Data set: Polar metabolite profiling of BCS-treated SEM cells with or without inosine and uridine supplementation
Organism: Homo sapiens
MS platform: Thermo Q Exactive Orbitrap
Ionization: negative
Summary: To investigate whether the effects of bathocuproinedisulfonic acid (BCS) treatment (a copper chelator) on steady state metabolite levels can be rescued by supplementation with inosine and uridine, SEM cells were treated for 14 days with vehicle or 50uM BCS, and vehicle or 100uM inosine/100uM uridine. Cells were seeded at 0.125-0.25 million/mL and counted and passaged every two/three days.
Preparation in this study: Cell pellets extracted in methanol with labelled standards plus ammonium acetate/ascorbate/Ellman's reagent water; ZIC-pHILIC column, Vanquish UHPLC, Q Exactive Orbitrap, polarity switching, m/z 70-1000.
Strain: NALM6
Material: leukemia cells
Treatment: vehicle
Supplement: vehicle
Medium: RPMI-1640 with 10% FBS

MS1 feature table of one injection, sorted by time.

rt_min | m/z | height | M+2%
13.15 | 419.047 | 6.0e5 | -
13.15 | 685.100 | 1.7e5 | -
13.15 | 179.000 | 1.1e5 | -
13.15 | 171.001 | 7.4e4 | -
13.15 | 319.910 | 7.1e4 | -
13.15 | 707.080 | 6.6e4 | -
13.15 | 395.046 | 4.9e4 | -
13.15 | 288.975 | 4.6e4 | -
13.15 | 479.049 | 4.1e4 | -
13.17 | 364.026 | 2.3e5 | -
13.17 | 502.013 | 2.0e5 | -
13.17 | 335.062 | 9.6e4 | -
13.17 | 209.010 | 8.5e4 | -
13.17 | 386.008 | 6.7e4 | -
13.17 | 555.066 | 5.7e4 | -
13.17 | 98.956 | 4.2e4 | -
13.17 | 426.023 | 3.7e4 | -
13.19 | 435.078 | 2.9e5 | -
13.19 | 539.069 | 1.5e5 | -
13.19 | 505.064 | 8.2e4 | -
13.19 | 232.951 | 8.1e4 | -
13.19 | 189.956 | 5.8e4 | -
13.19 | 374.044 | 4.6e4 | -
13.19 | 389.985 | 4.5e4 | -
13.19 | 375.057 | 4.0e4 | -
13.19 | 108.005 | 3.8e4 | -
13.21 | 533.078 | 9.8e4 | -
13.21 | 635.093 | 9.2e4 | -
13.21 | 276.987 | 7.9e4 | -
13.21 | 380.000 | 4.9e4 | -
13.21 | 138.972 | 4.0e4 | -
13.21 | 166.045 | 3.8e4 | -
13.21 | 346.042 | 3.6e4 | -
13.21 | 180.031 | 3.2e4 | -
13.23 | 215.020 | 7.4e4 | -
13.23 | 331.844 | 7.3e4 | -
13.23 | 239.020 | 6.9e4 | -
13.23 | 318.047 | 5.3e4 | -
13.23 | 235.046 | 4.6e4 | -
13.23 | 138.003 | 4.0e4 | -
13.23 | 279.036 | 3.4e4 | -
13.25 | 80.965 | 9.1e5 | -
13.25 | 233.945 | 3.4e5 | -
13.25 | 390.981 | 1.7e5 | -
13.25 | 396.970 | 1.4e5 | -
13.25 | 197.997 | 4.3e4 | -
13.25 | 540.072 | 4.3e4 | -
13.25 | 221.155 | 4.1e4 | -
13.25 | 305.015 | 3.2e4 | -
13.27 | 275.041 | 1.0e6 | -
13.27 | 231.948 | 9.1e5 | -
13.27 | 321.047 | 2.1e5 | -
13.27 | 424.054 | 6.6e4 | -
13.27 | 495.080 | 5.2e4 | -
13.27 | 437.057 | 5.0e4 | -
13.27 | 290.968 | 4.4e4 | -
13.27 | 197.978 | 4.0e4 | -
13.29 | 715.944 | 7.1e4 | -
13.29 | 461.057 | 5.8e4 | -
13.29 | 329.846 | 5.6e4 | -
13.29 | 191.012 | 4.0e4 | -
13.29 | 251.470 | 3.4e4 | -
13.29 | 373.972 | 3.1e4 | -
13.31 | 433.062 | 9.6e4 | -
13.31 | 332.034 | 7.9e4 | -
13.31 | 184.026 | 3.7e4 | -
13.31 | 215.986 | 3.1e4 | -
13.31 | 228.161 | 2.7e4 | -
13.33 | 87.009 | 5.6e5 | -
13.33 | 398.017 | 5.1e4 | -
13.33 | 336.327 | 4.4e4 | -
13.35 | 197.010 | 2.0e5 | -
13.37 | 227.020 | 2.7e5 | -
13.37 | 261.061 | 5.1e4 | -
13.37 | 130.089 | 4.4e4 | -
13.37 | 197.997 | 4.1e4 | -
13.37 | 391.052 | 4.1e4 | -
13.37 | 164.985 | 3.1e4 | -
13.39 | 480.071 | 4.6e4 | -
13.39 | 259.977 | 4.5e4 | -
13.41 | 153.114 | 1.6e5 | -
13.41 | 431.047 | 1.0e5 | -
13.41 | 273.061 | 9.9e4 | -
13.41 | 291.072 | 7.4e4 | -
13.41 | 345.047 | 3.6e4 | -
13.41 | 169.027 | 3.5e4 | -
13.41 | 210.034 | 3.5e4 | -
13.41 | 187.062 | 3.4e4 | -
13.41 | 159.067 | 3.3e4 | -
13.41 | 155.011 | 3.0e4 | -
13.41 | 365.995 | 2.9e4 | -
13.41 | 176.036 | 2.6e4 | -
13.43 | 371.975 | 5.1e4 | -
13.43 | 145.100 | 4.5e4 | -
13.43 | 151.041 | 3.4e4 | -
13.43 | 492.932 | 3.1e4 | -
13.43 | 237.004 | 3.1e4 | -
13.43 | 186.990 | 2.8e4 | -
13.43 | 281.015 | 2.6e4 | -
13.45 | 359.026 | 1.6e5 | -
13.45 | 385.042 | 7.7e4 | -
13.45 | 353.036 | 3.9e4 | -
13.45 | 215.986 | 3.5e4 | -
13.45 | 153.993 | 3.0e4 | -
13.47 | 331.031 | 4.7e5 | -
13.47 | 135.972 | 4.9e4 | -
13.49 | 210.973 | 9.9e4 | -
13.49 | 393.031 | 8.5e4 | -
13.49 | 274.029 | 3.5e4 | -
13.49 | 201.005 | 3.3e4 | -
13.49 | 185.156 | 2.9e4 | -
13.49 | 134.896 | 2.6e4 | -
13.49 | 83.025 | 2.4e4 | -
13.51 | 315.000 | 7.2e4 | -
13.51 | 311.005 | 5.4e4 | -
13.51 | 395.047 | 5.1e4 | -
13.51 | 206.031 | 3.6e4 | -
13.51 | 182.995 | 3.3e4 | -
13.51 | 157.052 | 3.1e4 | -
13.53 | 377.036 | 7.7e4 | -
13.53 | 197.997 | 4.1e4 | -
13.53 | 391.982 | 3.4e4 | -
13.53 | 428.933 | 3.2e4 | -
13.53 | 401.058 | 3.1e4 | -
13.53 | 341.073 | 2.9e4 | -
13.55 | 204.914 | 4.7e4 | -
13.55 | 333.019 | 2.3e4 | -
13.57 | 269.030 | 4.0e4 | -
13.57 | 156.003 | 3.7e4 | -
13.59 | 259.010 | 3.1e5 | -
13.59 | 124.009 | 4.0e4 | -
13.59 | 424.054 | 3.2e4 | -
13.59 | 280.903 | 3.2e4 | -
13.59 | 218.945 | 3.1e4 | -
13.59 | 477.052 | 2.9e4 | -
13.59 | 126.906 | 2.6e4 | -
13.61 | 127.078 | 2.8e4 | -
13.61 | 235.171 | 2.7e4 | -
13.61 | 200.003 | 2.7e4 | -
13.63 | 336.057 | 2.5e5 | -
13.65 | 273.025 | 2.8e5 | -
13.65 | 370.042 | 6.0e4 | -
13.65 | 265.020 | 4.6e4 | -
13.65 | 263.475 | 4.0e4 | -
13.65 | 127.042 | 3.4e4 | -
13.65 | 547.074 | 3.3e4 | -
13.65 | 381.031 | 2.5e4 | -
13.67 | 380.047 | 1.0e5 | -
13.67 | 175.018 | 8.3e4 | -
13.67 | 369.008 | 7.4e4 | -
13.67 | 189.042 | 4.2e4 | -
13.67 | 329.015 | 3.6e4 | -
13.67 | 445.062 | 3.5e4 | -
13.67 | 212.003 | 3.2e4 | -
13.67 | 360.971 | 3.1e4 | -
13.67 | 199.026 | 2.9e4 | -
13.69 | 241.036 | 7.0e4 | -
13.69 | 286.029 | 5.3e4 | -
13.69 | 229.036 | 4.5e4 | -
13.69 | 100.012 | 3.9e4 | -
13.69 | 311.880 | 3.6e4 | -
13.69 | 245.039 | 3.5e4 | -
13.69 | 225.005 | 3.4e4 | -
13.69 | 108.005 | 3.0e4 | -
13.69 | 345.047 | 3.0e4 | -
13.69 | 123.021 | 2.6e4 | -
13.71 | 231.051 | 4.5e4 | -
13.71 | 479.049 | 4.0e4 | -
13.71 | 194.047 | 2.6e4 | -
13.73 | 80.965 | 8.3e5 | -
13.73 | 175.034 | 9.5e4 | -
13.73 | 351.057 | 6.4e4 | -
13.73 | 356.976 | 5.6e4 | -
13.73 | 175.087 | 3.9e4 | -
13.73 | 175.036 | 3.9e4 | -
13.73 | 395.000 | 3.3e4 | -
13.73 | 305.015 | 2.9e4 | -
13.73 | 442.017 | 2.5e4 | -
13.75 | 333.047 | 2.5e5 | -
13.75 | 284.041 | 8.5e4 | -
13.75 | 197.997 | 4.0e4 | -
13.75 | 379.052 | 2.9e4 | -
13.75 | 365.994 | 2.8e4 | -
13.75 | 391.982 | 2.6e4 | -
13.77 | 285.025 | 4.2e5 | -
13.77 | 317.015 | 1.4e5 | -
13.77 | 450.999 | 3.3e4 | -
13.77 | 313.878 | 2.6e4 | -
13.77 | 123.058 | 2.5e4 | -
13.79 | 89.024 | 7.2e5 | -
13.79 | 271.010 | 1.6e5 | -
13.79 | 159.067 | 4.3e4 | -
13.79 | 399.016 | 3.4e4 | -
13.79 | 220.147 | 3.3e4 | -
13.79 | 186.990 | 3.2e4 | -
13.79 | 209.977 | 3.0e4 | -
13.79 | 94.984 | 2.9e4 | -
13.79 | 556.974 | 2.7e4 | -
13.81 | 213.079 | 4.4e4 | -
13.81 | 192.031 | 2.8e4 | -
